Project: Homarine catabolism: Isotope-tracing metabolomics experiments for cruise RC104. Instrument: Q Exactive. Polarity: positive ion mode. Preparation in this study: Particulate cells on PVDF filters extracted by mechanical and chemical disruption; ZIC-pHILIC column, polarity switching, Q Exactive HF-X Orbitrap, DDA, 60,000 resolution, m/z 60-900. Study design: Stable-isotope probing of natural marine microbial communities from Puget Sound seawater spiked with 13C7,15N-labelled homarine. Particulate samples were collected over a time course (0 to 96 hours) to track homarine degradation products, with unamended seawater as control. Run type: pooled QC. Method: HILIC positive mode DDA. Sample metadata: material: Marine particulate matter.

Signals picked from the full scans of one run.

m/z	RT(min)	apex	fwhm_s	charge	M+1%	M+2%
144.138	23.47	3.1e4	73	-	-	-
141.138	23.47	2.5e4	71	-	-	-
123.016	23.47	1.3e4	18	-	-	-
192.954	23.47	1.1e4	54	-	-	-
390.939	23.47	1.1e4	61	-	-	-
121.019	23.47	8.8e3	21	-	-	-
148.112	23.47	8.0e3	8	-	-	-
125.020	23.49	6.7e4	69	-	-	-
167.049	23.49	6.1e4	72	-	-	-
101.985	23.49	4.1e4	73	-	-	-
184.075	23.49	2.2e4	36	-	-	-
517.891	23.49	1.6e4	46	-	-	-
214.971	23.49	1.6e4	21	-	-	-
125.047	23.49	1.6e4	14	-	-	-
242.995	23.49	1.4e4	38	-	-	-
71.030	23.49	1.1e4	17	-	-	-
330.975	23.49	1.1e4	22	-	-	-
346.950	23.49	1.0e4	13	-	-	-
132.966	23.52	5.6e4	37	-	-	-
120.033	23.52	4.6e4	48	-	-	-
159.061	23.52	4.2e4	31	-	-	-
159.015	23.52	4.1e4	43	-	-	-
99.041	23.52	4.1e4	59	-	-	-
270.011	23.52	2.6e4	31	-	-	-
186.036	23.52	2.0e4	39	-	-	-
117.981	23.52	1.2e4	44	-	-	-
127.017	23.52	1.2e4	14	-	-	-
134.963	23.52	1.0e4	24	-	-	-
159.975	23.52	8.9e3	21	-	-	-
524.896	23.52	8.2e3	8	-	-	-
123.031	23.54	3.5e4	18	-	-	-
117.051	23.54	1.3e4	47	-	-	-
344.955	23.54	1.2e4	56	-	-	-
200.034	23.54	1.2e4	33	-	-	-
115.059	23.54	1.1e4	39	-	-	-
223.986	23.56	4.0e4	38	-	-	-
156.983	23.56	3.1e4	12	-	-	-
237.001	23.56	1.1e4	19	-	-	-
134.999	23.58	1.9e4	39	-	-	-
238.951	23.58	1.7e4	11	-	-	-
133.097	23.58	1.3e4	17	-	-	-
134.012	23.58	1.0e4	25	-	-	-
195.088	23.58	8.8e3	8	-	-	-
123.049	23.61	4.4e4	27	-	-	-
125.071	23.61	2.7e4	35	-	-	-
345.915	23.61	1.3e4	14	-	-	-
225.984	23.61	1.3e4	25	-	-	-
123.100	23.61	1.1e4	17	-	-	-
327.943	23.61	1.1e4	15	-	-	-
117.102	23.61	9.7e3	12	-	-	-
213.939	23.61	8.2e3	13	-	-	-
195.974	23.63	6.7e4	49	-	-	-
116.107	23.63	6.4e4	128	-	-	-
236.953	23.63	3.9e4	14	-	-	-
267.976	23.63	3.8e4	47	-	-	-
179.997	23.63	3.1e4	118	-	-	-
198.007	23.63	2.1e4	27	-	-	-
237.954	23.63	1.7e4	10	-	-	-
303.959	23.63	1.7e4	21	-	-	-
98.990	23.63	1.4e4	14	-	-	-
303.925	23.63	1.4e4	10	-	-	-
268.977	23.63	1.4e4	21	-	-	-
180.997	23.63	1.2e4	18	-	-	-
333.948	23.63	1.1e4	15	-	-	-
137.050	23.63	1.1e4	22	-	-	-
302.925	23.65	3.1e4	12	-	-	-
239.964	23.65	2.8e4	27	-	-	-
165.064	23.65	2.7e4	10	-	-	-
221.987	23.65	1.7e4	23	-	-	-
223.021	23.65	1.7e4	26	-	-	-
199.996	23.65	1.6e4	83	-	-	-
172.958	23.65	1.4e4	37	-	-	-
224.950	23.65	1.3e4	13	-	-	-
283.954	23.65	1.2e4	20	-	-	-
220.919	23.68	6.5e4	26	-	-	-
154.948	23.68	4.8e4	22	-	-	-
236.074	23.68	2.5e4	7	-	-	-
328.904	23.68	1.7e4	11	-	-	-
220.953	23.68	1.2e4	9	-	-	-
369.897	23.68	1.1e4	7	-	-	-
89.060	23.68	9.6e3	29	-	-	-
199.169	23.68	8.8e3	15	-	-	-
219.989	23.70	5.5e4	21	-	-	-
368.896	23.70	2.6e4	9	-	-	-
304.902	23.70	1.6e4	9	-	-	-
304.922	23.70	1.4e4	11	-	-	-
290.921	23.70	1.2e4	9	-	-	-
220.990	23.72	1.9e4	17	-	-	-
269.974	23.72	1.2e4	44	-	-	-
548.814	23.74	2.7e4	10	-	-	-
614.785	23.74	2.3e4	8	-	-	-
289.958	23.74	2.3e4	18	-	-	-
83.039	23.76	3.0e4	15	-	-	-
198.962	23.76	1.8e4	17	-	-	-
161.041	23.76	1.8e4	41	-	-	-
391.865	23.76	1.6e4	6	-	-	-
311.966	23.76	1.6e4	31	-	-	-
194.940	23.76	1.3e4	16	-	-	-
236.897	23.76	9.8e3	10	-	-	-
80.980	23.79	5.8e4	26	-	-	-
